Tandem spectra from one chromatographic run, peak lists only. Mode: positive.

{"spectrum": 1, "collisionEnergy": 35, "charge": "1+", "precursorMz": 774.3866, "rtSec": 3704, "mz_values": [512.1560,513.1540,365.1580,410.1448,411.3237,337.2281,366.2131,347.1607,338.3892,630.9519,747.1539,760.1037,494.1830,495.2322], "intensity_values": [999,840,394,252,137,136,110,77,45,40,38,33,31,29]}

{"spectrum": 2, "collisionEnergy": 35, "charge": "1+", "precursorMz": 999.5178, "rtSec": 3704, "mz_values": [969.9050,860.2742,861.7972,736.6478,461.2795,933.3060,884.4771,491.0969,972.4626,801.5493,358.1401], "intensity_values": [999,506,293,271,259,237,201,120,119,87,73]}

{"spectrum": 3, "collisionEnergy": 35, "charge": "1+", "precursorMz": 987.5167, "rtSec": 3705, "mz_values": [928.3597,959.3826,948.1882,708.5436,613.3140,855.6171,817.0641,784.7831,852.7147,968.7634,455.5109,438.2459,873.8237,714.8354], "intensity_values": [999,804,743,631,631,493,489,442,395,354,347,339,326,323]}

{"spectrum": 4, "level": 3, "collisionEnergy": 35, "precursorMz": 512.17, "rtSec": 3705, "mz_values": [365.1181,337.1281,494.2681,347.2011,190.1254], "intensity_values": [999,139,124,63,12]}

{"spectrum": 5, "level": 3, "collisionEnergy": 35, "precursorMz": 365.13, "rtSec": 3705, "mz_values": [337.1958,190.1582,309.8074], "intensity_values": [999,54,13]}

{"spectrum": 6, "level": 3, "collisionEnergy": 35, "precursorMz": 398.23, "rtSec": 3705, "mz_values": [370.2550,272.2379,210.0373,352.2043,254.2426,380.2065,299.2424,267.1584], "intensity_values": [999,199,196,173,160,147,27,12]}

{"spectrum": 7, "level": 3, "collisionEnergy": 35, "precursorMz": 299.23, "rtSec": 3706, "mz_values": [210.0863,173.0251,227.1992,129.1088], "intensity_values": [999,166,87,47]}

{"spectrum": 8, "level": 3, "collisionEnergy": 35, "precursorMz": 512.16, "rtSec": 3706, "mz_values": [365.1449,337.2210,494.2023,347.1125,190.0647], "intensity_values": [999,185,100,42,22]}

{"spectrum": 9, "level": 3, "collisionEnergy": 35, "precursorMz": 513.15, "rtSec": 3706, "mz_values": [365.1461,366.2313,338.1177,347.8829,337.2653,494.9799,191.1173,494.1821,338.7444,190.2080,378.5327,295.1119], "intensity_values": [999,458,128,88,75,67,45,36,19,15,14,12]}

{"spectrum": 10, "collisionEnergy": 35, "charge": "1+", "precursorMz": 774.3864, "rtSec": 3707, "mz_values": [512.1917,365.1757,410.2916,337.1379,494.2396,347.2462,263.2712,756.5646,755.9365], "intensity_values": [999,339,151,103,52,30,24,16,12]}

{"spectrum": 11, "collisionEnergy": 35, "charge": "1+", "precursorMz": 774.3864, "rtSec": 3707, "mz_values": [512.2110,513.2413,365.1188,410.2473,366.2325,337.1781,494.2509,411.2411,347.2390,263.0828,756.3294,338.3734,757.4521,495.2567], "intensity_values": [999,450,340,184,108,101,56,51,40,31,19,19,14,14]}

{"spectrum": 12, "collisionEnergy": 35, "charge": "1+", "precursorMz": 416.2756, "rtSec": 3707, "mz_values": [398.3286,299.2254,370.1859,273.1884,210.1204,380.1598,285.0406,352.2477], "intensity_values": [999,549,394,259,40,14,12,10]}

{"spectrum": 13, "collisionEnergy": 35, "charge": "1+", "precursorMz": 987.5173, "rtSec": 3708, "mz_values": [725.4564,922.8140,972.4268,877.9290,946.8606,771.7450,913.7118,856.3521,836.6331,637.7051,901.1752,612.7682,958.2614,874.6093], "intensity_values": [999,927,925,771,534,500,477,475,468,452,437,428,421,416]}

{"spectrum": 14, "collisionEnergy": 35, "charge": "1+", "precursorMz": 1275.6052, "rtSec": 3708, "mz_values": [1257.7927,1234.0530,1256.6982,1221.5148,1069.4622,754.6340,1105.2123,809.4495,391.8641,1078.7919,646.2979,583.6758,1231.5103,903.4879], "intensity_values": [999,799,725,705,702,691,613,579,512,478,466,437,434,415]}

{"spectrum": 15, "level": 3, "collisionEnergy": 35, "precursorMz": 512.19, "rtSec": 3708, "mz_values": [365.1470,337.2175,494.2805,347.2413,190.1868], "intensity_values": [999,175,112,25,19]}

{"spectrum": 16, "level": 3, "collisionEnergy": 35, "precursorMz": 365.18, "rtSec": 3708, "mz_values": [337.1185,190.0983,210.7136], "intensity_values": [999,110,11]}

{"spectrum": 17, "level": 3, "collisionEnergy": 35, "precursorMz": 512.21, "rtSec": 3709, "mz_values": [365.1183,337.2192,494.2376,347.3828,190.1031,484.3300,346.7744], "intensity_values": [999,142,135,35,20,19,17]}

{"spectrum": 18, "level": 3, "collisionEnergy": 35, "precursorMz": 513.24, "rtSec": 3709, "mz_values": [366.2253,365.1274,338.2461,495.3097,337.1250,348.2205,190.2507,191.1261], "intensity_values": [999,415,148,97,81,44,13,10]}

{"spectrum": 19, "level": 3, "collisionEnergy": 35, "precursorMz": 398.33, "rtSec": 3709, "mz_values": [370.3111,210.0335,254.2221,272.2479,352.2375,380.1598,299.2291,255.1163], "intensity_values": [999,256,244,242,159,109,16,10]}

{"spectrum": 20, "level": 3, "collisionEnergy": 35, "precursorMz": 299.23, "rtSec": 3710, "mz_values": [210.0869,173.0306,227.1013,129.0001], "intensity_values": [999,143,89,43]}

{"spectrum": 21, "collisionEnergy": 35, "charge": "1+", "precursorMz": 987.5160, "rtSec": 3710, "mz_values": [613.4827,912.4741,855.3417,884.8015,919.5889,911.2891,821.4503,917.2106,594.3907,879.3386,938.9951,918.4260,431.1088,578.3102], "intensity_values": [999,849,686,681,600,571,570,454,430,424,418,410,408,380]}

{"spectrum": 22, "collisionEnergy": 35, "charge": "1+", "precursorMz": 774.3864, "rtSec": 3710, "mz_values": [513.2654,514.2748,366.0416,512.2214,365.0775,411.1940,338.2864,367.0721,337.1495,410.1964,412.3085,495.2592,758.7772,263.2329], "intensity_values": [999,842,373,363,308,241,113,112,108,92,64,61,51,50]}

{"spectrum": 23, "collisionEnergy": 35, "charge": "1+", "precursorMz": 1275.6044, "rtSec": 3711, "mz_values": [944.3579,1199.4744,1014.8823,1108.7219,1231.7878,1143.7120,710.9969,1230.8413,1142.7012,996.6012,1256.7476,1144.8982,982.7887,469.3938], "intensity_values": [999,606,571,566,541,482,457,450,444,394,388,384,343,282]}

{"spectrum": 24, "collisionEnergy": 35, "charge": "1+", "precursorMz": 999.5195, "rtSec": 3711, "mz_values": [867.4954,657.4629,941.5795,868.3005,584.8927,981.4833,822.6418,629.9546,626.0746,643.6074,933.8929,932.6646,967.7476,839.6158], "intensity_values": [999,860,726,702,685,653,634,619,533,516,497,482,477,473]}

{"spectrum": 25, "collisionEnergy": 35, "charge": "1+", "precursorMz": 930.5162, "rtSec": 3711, "mz_values": [799.4299,668.2358,640.2193,521.3840,765.4058,623.3054,912.3963,801.1249,510.2565,798.5580,886.4014,555.1953,839.0379,793.4838], "intensity_values": [999,905,325,267,267,234,224,184,145,145,140,121,113,112]}

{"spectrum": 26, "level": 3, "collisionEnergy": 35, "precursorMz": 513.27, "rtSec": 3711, "mz_values": [366.1932,365.1205,338.3185,495.2891,348.1661,308.2344,179.9180,337.1915,347.0881], "intensity_values": [999,355,142,137,52,22,20,18,12]}

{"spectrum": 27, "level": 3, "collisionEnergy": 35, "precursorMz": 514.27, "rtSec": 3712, "mz_values": [367.1713,366.0033,496.2408,338.1650,339.2787,337.0349,347.8829,295.3867], "intensity_values": [999,702,193,172,90,87,38,26]}

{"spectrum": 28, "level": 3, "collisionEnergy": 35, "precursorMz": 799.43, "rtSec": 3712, "mz_values": [771.5571,652.4439,686.5701,607.4523,764.3979,409.2165,725.9474,586.2767,754.5175,658.1606,469.2413,770.0534,505.3301,641.5140], "intensity_values": [999,759,512,436,398,326,299,279,256,191,184,151,119,92]}

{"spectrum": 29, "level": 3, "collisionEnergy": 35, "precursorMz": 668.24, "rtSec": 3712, "mz_values": [640.4775,623.3426,555.1874,521.2025,650.5405,493.3835,527.3408,595.3841,476.2549,408.2277,583.4003,386.4722,397.2848,549.2066], "intensity_values": [999,430,332,327,161,86,79,69,58,46,34,30,19,19]}

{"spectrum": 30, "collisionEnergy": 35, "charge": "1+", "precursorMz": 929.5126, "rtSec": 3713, "mz_values": [798.4951,772.4727,911.7957,676.5945,699.2068,764.5231,888.0775,893.5185,429.4911,838.3809,641.4974,860.5137,685.6027,663.4042], "intensity_values": [999,499,448,432,390,337,328,290,241,187,185,170,170,165]}

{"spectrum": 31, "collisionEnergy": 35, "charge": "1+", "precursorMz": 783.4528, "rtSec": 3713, "mz_values": [765.4699,674.7400,652.3621,675.9324,763.2433,664.3749,672.6722,666.3264,614.7744,328.7923,640.5046,668.4315,325.3500,565.3694], "intensity_values": [999,781,735,670,581,581,566,484,430,419,393,387,380,354]}

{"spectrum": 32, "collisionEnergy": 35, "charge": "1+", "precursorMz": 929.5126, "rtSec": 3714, "mz_values": [799.5577,668.3605,640.4528,912.4222,798.6895,555.2325,489.2190,623.3823,521.3716,510.3688,685.3994,812.5349,686.4990,636.4289], "intensity_values": [999,994,456,282,273,224,192,161,160,148,120,112,110,98]}

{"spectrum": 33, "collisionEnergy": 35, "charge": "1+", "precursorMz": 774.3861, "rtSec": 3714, "mz_values": [513.2555,512.2711,514.2233,366.0824,365.2051,411.3245,410.2870,338.2480,337.1671,367.1484,494.0322,758.3277,495.2410,348.1223], "intensity_values": [999,541,467,307,207,157,119,83,72,53,40,40,39,35]}

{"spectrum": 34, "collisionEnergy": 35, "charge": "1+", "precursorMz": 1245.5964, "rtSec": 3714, "mz_values": [937.6289,1051.2812,1116.9209,461.5259,1144.7495,918.9767,1114.7863,1121.6652,731.4133,1218.5013,886.2422,991.8782,1113.5961,854.4001], "intensity_values": [999,960,925,878,856,845,710,705,700,685,617,607,498,441]}

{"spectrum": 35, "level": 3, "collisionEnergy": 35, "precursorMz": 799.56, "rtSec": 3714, "mz_values": [771.3835,652.3154,657.4195,686.3412,527.3620,754.8333,700.6752,742.7615,730.4405,392.3575,555.2502,510.1750,781.2929,505.4362], "intensity_values": [999,489,286,234,176,170,150,143,141,136,135,126,115,105]}

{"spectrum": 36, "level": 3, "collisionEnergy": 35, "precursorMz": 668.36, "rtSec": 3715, "mz_values": [640.4085,623.2226,555.0316,521.1866,442.1331,650.4935,527.2263,402.3396,476.3200,503.4772,374.1702,315.4410,651.4063,266.7814], "intensity_values": [999,774,709,257,152,103,97,83,74,63,51,46,28,26]}

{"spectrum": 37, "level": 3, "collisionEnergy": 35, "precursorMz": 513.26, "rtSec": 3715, "mz_values": [366.1643,365.1025,338.2656,495.2930,337.1398,348.1807,347.0898,485.0038,190.1969], "intensity_values": [999,385,169,145,78,50,32,12,11]}

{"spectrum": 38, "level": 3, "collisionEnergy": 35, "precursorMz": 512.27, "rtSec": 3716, "mz_values": [365.2039,484.1260,337.0698,347.3935,393.1709,444.6565], "intensity_values": [999,61,54,44,38,20]}

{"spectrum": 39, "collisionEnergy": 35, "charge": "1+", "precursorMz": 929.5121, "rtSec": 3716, "mz_values": [798.4888,685.3084,764.2292,756.5124,780.4926,519.0861,797.4488,921.2740,792.4980,427.2393,858.3277,346.2358,471.5229,473.3038], "intensity_values": [999,298,224,223,211,180,180,176,175,164,136,132,124,121]}

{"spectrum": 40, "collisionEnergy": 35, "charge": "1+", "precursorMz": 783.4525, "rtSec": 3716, "mz_values": [750.0368,670.3501,727.5505,654.5705,751.0993,666.5787,754.5117,751.7256,681.5150,753.5499,726.6592,765.6100,680.5277,766.6766], "intensity_values": [999,537,488,365,341,305,295,288,245,220,191,181,171,157]}

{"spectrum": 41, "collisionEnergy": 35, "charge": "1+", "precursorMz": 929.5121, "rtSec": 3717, "mz_values": [668.3113,799.5285,640.4197,798.5994,912.6609,555.1623,636.4722,623.2246,489.3423,523.4015,685.3755,686.2698,476.2350,521.1333], "intensity_values": [999,810,279,273,222,215,153,147,116,109,101,95,93,82]}

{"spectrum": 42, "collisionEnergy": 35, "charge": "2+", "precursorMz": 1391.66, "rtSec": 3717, "mz_values": [1975.1848,1993.2841,1900.9186,1930.3466,1805.1721,1940.5529,1987.4728,1948.5668,1979.9779,1984.1545,1912.7000,1985.1122,1905.9501,1887.8082], "intensity_values": [999,492,444,271,247,222,217,211,201,152,143,102,98,95]}

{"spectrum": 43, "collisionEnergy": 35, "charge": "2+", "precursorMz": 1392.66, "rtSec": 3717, "mz_values": [1977.6486,1975.7357,1954.3141,1990.8704,1986.6490,1944.2621,1955.7684,1873.9677,1992.4767,1985.4991,1996.9500,1829.6091,1941.3607,1950.5682], "intensity_values": [999,463,406,380,280,164,144,123,107,107,92,70,60,54]}

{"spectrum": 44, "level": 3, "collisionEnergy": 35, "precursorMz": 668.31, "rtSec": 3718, "mz_values": [640.5310,623.3696,521.3427,301.2801,555.5211,639.9306,527.3671,207.5632,260.9872,595.9219,475.9494], "intensity_values": [999,996,547,432,363,302,199,66,66,51,51]}

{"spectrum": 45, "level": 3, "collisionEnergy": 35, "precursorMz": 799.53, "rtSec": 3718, "mz_values": [771.3017,686.5657,726.4587,754.5086,511.0139,582.9639,587.5477,685.6044,555.3616,657.4974,472.9347,607.0782,409.5211,505.6021], "intensity_values": [999,608,414,325,182,173,136,126,102,94,91,86,86,75]}

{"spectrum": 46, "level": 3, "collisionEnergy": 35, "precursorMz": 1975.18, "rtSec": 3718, "mz_values": [1975.1851,1949.7795,1909.5491,1967.0491,1903.6245,1943.5540,1951.8879,1945.8782,1968.1741,1851.2642,1934.0640,1928.9094,1955.5967,1947.3035], "intensity_values": [999,939,696,509,300,297,260,224,88,72,70,67,58,56]}

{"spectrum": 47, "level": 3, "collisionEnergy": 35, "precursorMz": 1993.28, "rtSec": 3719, "mz_values": [1977.4065,1980.2771,1970.3215,1971.2668,1900.7258,1921.7578,1904.4026,1880.2617,1976.3403,1946.4966,1987.9246,1906.7024,1849.9099,1928.6321], "intensity_values": [999,806,396,270,251,198,127,125,120,116,105,97,94,88]}

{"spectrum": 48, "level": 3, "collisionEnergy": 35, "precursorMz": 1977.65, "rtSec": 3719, "mz_values": [1961.7971,1956.3770,1972.9817,1952.9656,1975.0229,1898.4094,1903.3396,1885.6245,1900.5923,1945.4417,1718.2014,1913.8528,1928.2114,1862.5935], "intensity_values": [999,495,485,332,306,291,279,258,209,167,116,110,93,77]}

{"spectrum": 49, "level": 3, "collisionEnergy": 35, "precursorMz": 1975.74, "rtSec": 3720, "mz_values": [1957.5105,1966.5017,1956.3228,1970.4292,1872.9832,1939.3892,1868.1826,1914.4841,1950.0544,1952.0256,1933.0071,1925.3149,1965.7742,1940.4680], "intensity_values": [999,394,364,311,76,74,67,64,64,46,44,41,37,33]}

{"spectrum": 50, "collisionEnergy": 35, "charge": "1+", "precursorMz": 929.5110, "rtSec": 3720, "mz_values": [685.3310,798.5076,733.9015,773.3503,764.3230,876.9083,812.6290,847.5329,667.0992,911.5386,499.5079,642.0828,571.3370,796.7332], "intensity_values": [999,849,370,349,329,302,301,284,261,258,255,225,224,220]}

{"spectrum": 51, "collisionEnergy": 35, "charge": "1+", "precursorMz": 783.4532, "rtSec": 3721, "mz_values": [756.5463,457.3157,733.7967,686.4594,584.0421,677.5579,717.5295,737.3087,615.2493,623.8467,524.3226,765.3110,553.8657,744.7527], "intensity_values": [999,919,629,452,361,328,302,298,294,212,196,189,174,162]}

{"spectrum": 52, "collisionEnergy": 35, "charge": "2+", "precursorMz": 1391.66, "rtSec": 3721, "mz_values": [1976.0525,1924.9222,1982.8654,1978.3287,1914.1036,1936.5250,1999.4041,1811.9153,1935.9225,1940.2390,1946.6361,1931.0165,1995.3373,1875.5575], "intensity_values": [999,377,350,281,214,189,187,176,168,167,123,120,116,103]}

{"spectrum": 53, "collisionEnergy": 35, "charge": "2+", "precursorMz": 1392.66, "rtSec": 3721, "mz_values": [1995.1277,1979.9866,1988.6981,1964.1139,1982.9347,1966.1251,1987.2214,1975.0764,1881.2214,1976.5155,1980.6678,1962.1251,1968.6740,1997.7439], "intensity_values": [999,576,257,225,194,141,120,120,105,104,88,77,67,64]}

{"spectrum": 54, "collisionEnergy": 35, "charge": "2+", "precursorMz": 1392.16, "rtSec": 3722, "mz_values": [1996.8665,1986.7898,1920.7103,1924.8759,1940.8245,1973.9301,1965.8102,1961.6219,1991.4407,1973.3007,1976.7355,1955.5798,1957.5258,1922.5017], "intensity_values": [999,416,337,329,264,264,259,211,170,154,148,133,127,119]}

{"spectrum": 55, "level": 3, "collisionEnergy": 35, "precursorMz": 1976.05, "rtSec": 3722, "mz_values": [1972.4524,1967.7295,1900.5366,1924.1379,1957.8962,1908.3311,1938.8235,1820.3088,1942.3154,1919.9043,1912.5686,1966.6084,1937.5579,1936.1624], "intensity_values": [999,283,250,249,246,214,204,179,159,155,125,115,96,88]}

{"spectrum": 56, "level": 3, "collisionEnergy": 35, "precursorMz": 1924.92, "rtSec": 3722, "mz_values": [1848.7473,1894.3865,1846.1472,1912.9773,1911.6047,1896.6658,1901.0461,1912.3586,1686.3411,1815.8982,1771.3535,1905.0129,1856.2446,1915.0352], "intensity_values": [999,486,331,313,270,210,184,176,168,136,129,126,63,60]}

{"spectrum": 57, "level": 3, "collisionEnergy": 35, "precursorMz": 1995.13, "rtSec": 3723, "mz_values": [1971.8960,1938.6838,1990.3467,1991.9192,1985.4602,1896.6221,1973.3354,1838.3474,1876.1416,1961.6094,1976.5979,1916.2708,1939.9036,1993.1963], "intensity_values": [999,759,538,465,414,371,337,257,235,227,142,128,121,114]}

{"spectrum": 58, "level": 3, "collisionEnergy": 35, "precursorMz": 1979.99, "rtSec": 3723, "mz_values": [1974.4441,1930.8064,1920.7925,1950.3494,1917.7185,1875.0171,1968.7214,1770.5232,1898.9858,1958.8743,1976.5396,1972.2209,1821.8806,1968.0327], "intensity_values": [999,866,320,288,254,235,228,208,95,93,92,91,84,77]}

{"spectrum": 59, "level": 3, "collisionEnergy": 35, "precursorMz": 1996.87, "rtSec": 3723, "mz_values": [1968.3855,1922.8679,1993.5762,1932.8669,1994.6201,1961.8523,1915.9348,1879.3792,1958.4236,1939.4004,1978.1147,1992.2412,1986.1350,1930.5403], "intensity_values": [999,264,256,142,134,115,111,106,98,89,80,73,68,65]}

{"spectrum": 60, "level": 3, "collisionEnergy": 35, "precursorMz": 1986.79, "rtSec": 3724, "mz_values": [1944.2078,1966.5425,1955.8254,1965.4187,1969.0918,1984.7087,1959.5613,1963.1865,1921.6829,1948.0376,1940.4128,1945.9578,1890.1277,1922.9368], "intensity_values": [999,705,553,551,460,284,272,225,190,135,129,123,65,49]}

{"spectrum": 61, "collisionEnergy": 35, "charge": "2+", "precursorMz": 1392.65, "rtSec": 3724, "mz_values": [1967.6246,1999.9691,1948.2347,1996.8757,1995.5248,1956.3812,1950.3610,1997.9768,1983.2291,1907.9500,1985.6412,1906.0809,1939.4456,1943.1259], "intensity_values": [999,436,120,72,66,50,47,34,34,30,23,20,20,20]}

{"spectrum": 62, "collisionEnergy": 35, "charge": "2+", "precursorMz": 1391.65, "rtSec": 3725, "mz_values": [1985.7303,1956.6786,1976.2703,1927.5048,1939.3196,1849.4514,1954.4504,1913.2493,1999.5579,1915.3346,1975.0017,1981.7755,1993.4962,1966.0704], "intensity_values": [999,674,365,280,253,189,179,169,162,152,150,108,102,101]}

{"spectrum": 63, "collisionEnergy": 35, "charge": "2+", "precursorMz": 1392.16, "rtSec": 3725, "mz_values": [1945.2743,1963.5212,1951.3812,1991.7794,1934.3113,1978.4491,1988.6471,1984.2572,1928.1965,1999.5128,1925.6282,1939.0945,1969.7570,1987.1183], "intensity_values": [999,622,329,272,250,151,150,118,117,109,94,70,68,65]}

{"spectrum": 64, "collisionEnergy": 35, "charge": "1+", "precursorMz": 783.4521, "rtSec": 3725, "mz_values": [766.6053,622.2227,748.2786,496.7803,711.0901,367.3477,717.6141,287.2433,538.2702,541.6953,571.3243,568.2042,364.7794,523.1790], "intensity_values": [999,288,221,194,176,159,146,136,104,93,91,90,82,81]}

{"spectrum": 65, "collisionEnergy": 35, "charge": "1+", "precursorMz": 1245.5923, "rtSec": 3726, "mz_values": [970.0680,953.0822,998.4230,1211.9050,982.8177,1150.6248,1070.5151,1130.0142,853.5249,1043.5270,751.6351,1132.5153,995.6510,775.5940], "intensity_values": [999,886,754,670,658,551,458,395,365,363,346,317,284,261]}

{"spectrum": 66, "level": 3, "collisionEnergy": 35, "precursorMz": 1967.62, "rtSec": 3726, "mz_values": [1917.3132,1957.1921,1957.9839,1953.6238,1921.3647,1891.4529,1958.8813,1884.1675,1926.9526,1852.7632,1861.3291,1951.4756,1802.5081,1787.2991], "intensity_values": [999,479,431,412,241,191,166,147,146,123,119,116,114,107]}

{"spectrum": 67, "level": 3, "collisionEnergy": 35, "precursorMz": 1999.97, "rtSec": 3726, "mz_values": [1960.7024,1965.6279,1958.6121,1968.4534,1983.8665,1945.1809,1920.1726,1993.1946,1963.9651,1904.1772,1911.1777,1913.8215,1926.4531,1903.5195], "intensity_values": [999,603,487,400,390,319,301,293,235,182,182,154,149,116]}

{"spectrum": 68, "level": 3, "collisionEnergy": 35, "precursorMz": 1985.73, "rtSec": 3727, "mz_values": [1970.0718,1982.2454,1961.0886,1961.7007,1975.8440,1983.3743,1861.2739,1915.1489,1976.8064,1971.8574,1973.2024,1892.5020,1889.4016,1974.7434], "intensity_values": [999,660,612,350,261,232,211,203,190,152,140,117,101,98]}

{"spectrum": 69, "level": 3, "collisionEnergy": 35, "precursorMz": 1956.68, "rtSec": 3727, "mz_values": [1941.7136,1954.2559,1924.0354,1948.3264,1908.1360,1890.2664,1927.2986,1884.1780,1911.1814,1871.0000,1907.3611,1905.2458,1942.5720,1868.6858], "intensity_values": [999,839,449,437,138,131,109,71,51,40,39,35,33,30]}

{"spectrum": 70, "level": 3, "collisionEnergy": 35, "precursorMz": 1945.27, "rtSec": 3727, "mz_values": [1910.0271,1876.3894,1881.1628,1851.0874,1929.6458,1883.4961,1787.9622,1938.3660,1895.1155,1942.7488,1831.2090,1831.8821,1922.4033,1914.7456], "intensity_values": [999,608,449,428,400,162,129,114,100,56,52,52,45,39]}

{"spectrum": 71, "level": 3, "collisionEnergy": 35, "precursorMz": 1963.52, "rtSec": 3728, "mz_values": [1943.3586,1855.4631,1926.9287,1878.6052,1944.5969,1865.6931,1894.6509,1814.3447,1880.3489,1940.4932,1937.3433,1954.7036,1929.5349,1956.4009], "intensity_values": [999,876,756,573,438,377,357,320,309,265,257,250,236,218]}

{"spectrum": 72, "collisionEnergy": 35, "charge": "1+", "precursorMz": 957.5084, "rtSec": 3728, "mz_values": [914.7216,878.5391,938.5444,841.5970,642.2718,843.4941,798.1536,844.7213,651.7038,735.2747,730.4647,911.2764,748.6399,882.3996], "intensity_values": [999,655,573,462,447,342,308,303,284,284,283,272,264,248]}

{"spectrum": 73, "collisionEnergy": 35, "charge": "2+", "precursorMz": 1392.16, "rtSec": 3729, "mz_values": [1977.7765,1983.8124,1990.6796,1968.3816,1899.3951,1986.3239,1997.1234,1971.5524,1967.2152,1963.6730,1979.0276,1989.4030,1933.5818,1914.6707], "intensity_values": [999,621,501,203,202,184,172,152,137,104,103,103,97,80]}

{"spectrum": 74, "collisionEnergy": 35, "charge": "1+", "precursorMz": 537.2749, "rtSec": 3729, "mz_values": [331.1245,303.1757,388.2798,313.2701,156.0660,519.2990,285.2208,354.1649,257.3006,370.2404,271.1780,518.5330,406.0037,405.3200], "intensity_values": [999,804,723,405,136,111,89,79,56,54,30,29,21,14]}

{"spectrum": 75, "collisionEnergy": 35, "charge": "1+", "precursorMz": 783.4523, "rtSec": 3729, "mz_values": [766.4584,711.4999,353.0964,756.6718,502.5494,313.3241,580.4983,771.3365,357.1690,249.0839,748.7535,767.7389,568.3647,567.6657], "intensity_values": [999,373,336,330,300,295,294,287,277,269,261,252,245,242]}

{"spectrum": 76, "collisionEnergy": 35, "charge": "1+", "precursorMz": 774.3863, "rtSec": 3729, "mz_values": [512.2845,365.1385,410.2785,337.2246,494.4467,347.2280,736.6763,755.9977,756.6597,721.7343,609.3909,676.4606,642.4916,760.4843], "intensity_values": [999,337,157,90,65,53,22,14,14,13,13,11,10,10]}

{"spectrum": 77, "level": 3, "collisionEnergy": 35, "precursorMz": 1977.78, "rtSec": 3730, "mz_values": [1953.1604,1958.7590,1946.8413,1924.8835,1913.1851,1968.1785,1920.1592,1967.2056,1883.5718,1926.1313,1936.5540,1905.7327,1959.5242,1934.4761], "intensity_values": [999,377,358,177,176,168,153,145,115,96,89,86,81,78]}

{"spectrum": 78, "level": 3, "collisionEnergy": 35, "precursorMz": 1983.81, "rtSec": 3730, "mz_values": [1976.6052,1952.8445,1940.0989,1795.9893,1921.4580,1981.5803,1949.9832,1832.7483,1880.1028,1964.6421,1979.2869,1965.8159,1947.5842,1859.1306], "intensity_values": [999,632,256,132,131,128,125,121,110,92,91,90,76,74]}

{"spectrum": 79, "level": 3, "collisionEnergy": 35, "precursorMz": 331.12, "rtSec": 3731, "mz_values": [303.1474,156.1653,138.1510], "intensity_values": [999,56,15]}

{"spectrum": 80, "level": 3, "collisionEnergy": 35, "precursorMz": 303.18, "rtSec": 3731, "mz_values": [156.1130,285.2292,258.3211,240.2733,190.1848], "intensity_values": [999,113,45,26,20]}

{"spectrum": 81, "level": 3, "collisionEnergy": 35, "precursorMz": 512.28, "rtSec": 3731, "mz_values": [365.1091,494.2676,337.4011,336.8004,484.0092,484.7083], "intensity_values": [999,187,122,47,18,16]}

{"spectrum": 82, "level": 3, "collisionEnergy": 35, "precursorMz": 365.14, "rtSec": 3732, "mz_values": [337.2427,190.1179], "intensity_values": [999,66]}

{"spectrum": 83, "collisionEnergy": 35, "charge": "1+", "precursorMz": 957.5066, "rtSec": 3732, "mz_values": [900.7751,939.7261,792.8491,938.8253,826.6502,791.3930,912.6203,483.3546,904.9997,880.6103,884.1539,728.1890,948.3292,862.4299], "intensity_values": [999,853,703,638,637,512,478,467,441,406,394,382,381,368]}

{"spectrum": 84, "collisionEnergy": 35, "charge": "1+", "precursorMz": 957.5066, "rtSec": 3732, "mz_values": [940.5146,812.5681,938.9338,836.0825,826.2065,946.6746,584.3483,714.0580,406.0894,492.3724,871.8433,866.6045,920.5658,912.6406], "intensity_values": [999,509,370,329,304,300,295,287,259,245,235,214,198,174]}

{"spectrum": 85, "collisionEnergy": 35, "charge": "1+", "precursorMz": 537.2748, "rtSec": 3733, "mz_values": [331.1802,388.2026,303.1382,313.2334,156.1503,519.2361,285.1747,257.1483,370.2502,354.2390,518.4770,491.1747,406.3674,271.2176], "intensity_values": [999,750,673,322,150,94,77,63,62,49,28,27,24,23]}

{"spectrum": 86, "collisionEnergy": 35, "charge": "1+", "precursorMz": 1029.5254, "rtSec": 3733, "mz_values": [767.5210,972.7281,883.7515,864.5415,889.9590,766.8552,1011.5857,879.3405,897.8547,528.6921,739.3334,877.3978,503.7933,884.3712], "intensity_values": [999,486,310,292,265,257,252,201,192,185,183,181,171,171]}

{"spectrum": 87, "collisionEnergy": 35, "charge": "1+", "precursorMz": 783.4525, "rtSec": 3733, "mz_values": [766.3508,532.5168,665.3758,710.3122,695.8078,551.4604,714.2360,718.1479,712.5079,426.3693,754.4864,738.3118,743.8242,522.7574], "intensity_values": [999,872,578,561,502,465,418,403,387,343,312,309,308,300]}

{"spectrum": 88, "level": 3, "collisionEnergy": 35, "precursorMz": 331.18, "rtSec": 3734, "mz_values": [303.1395,156.0295,233.2377,287.4445,268.8927], "intensity_values": [999,100,32,19,14]}

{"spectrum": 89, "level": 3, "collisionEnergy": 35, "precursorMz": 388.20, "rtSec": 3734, "mz_values": [331.1137,370.3627,303.0840,156.1588,342.0172,257.1772,312.8954,360.4654,339.2321,385.1964], "intensity_values": [999,628,381,161,92,53,43,27,16,12]}

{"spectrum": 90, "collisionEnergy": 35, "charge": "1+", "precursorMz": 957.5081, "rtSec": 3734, "mz_values": [939.6535,837.3806,776.2092,716.5685,855.0181,910.7634,826.3695,945.0954,900.0757,607.4504,713.5114,928.3094,780.5995,848.9727], "intensity_values": [999,680,638,492,481,476,470,470,456,396,368,368,327,322]}

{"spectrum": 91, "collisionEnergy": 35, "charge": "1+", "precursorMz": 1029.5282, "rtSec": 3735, "mz_values": [767.3757,972.4948,654.3773,620.8824,1017.8198,510.1638,880.4281,295.2790,1008.0219,694.4977,1009.4595,1011.1919,886.3679,668.8991], "intensity_values": [999,730,271,264,195,174,170,161,152,140,135,133,130,112]}

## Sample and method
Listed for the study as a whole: food metagenome, blank sample
Instrument: LTQ-FT (Thermo Fisher Scientific)
This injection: organism: food metagenome; food: Natto
Project: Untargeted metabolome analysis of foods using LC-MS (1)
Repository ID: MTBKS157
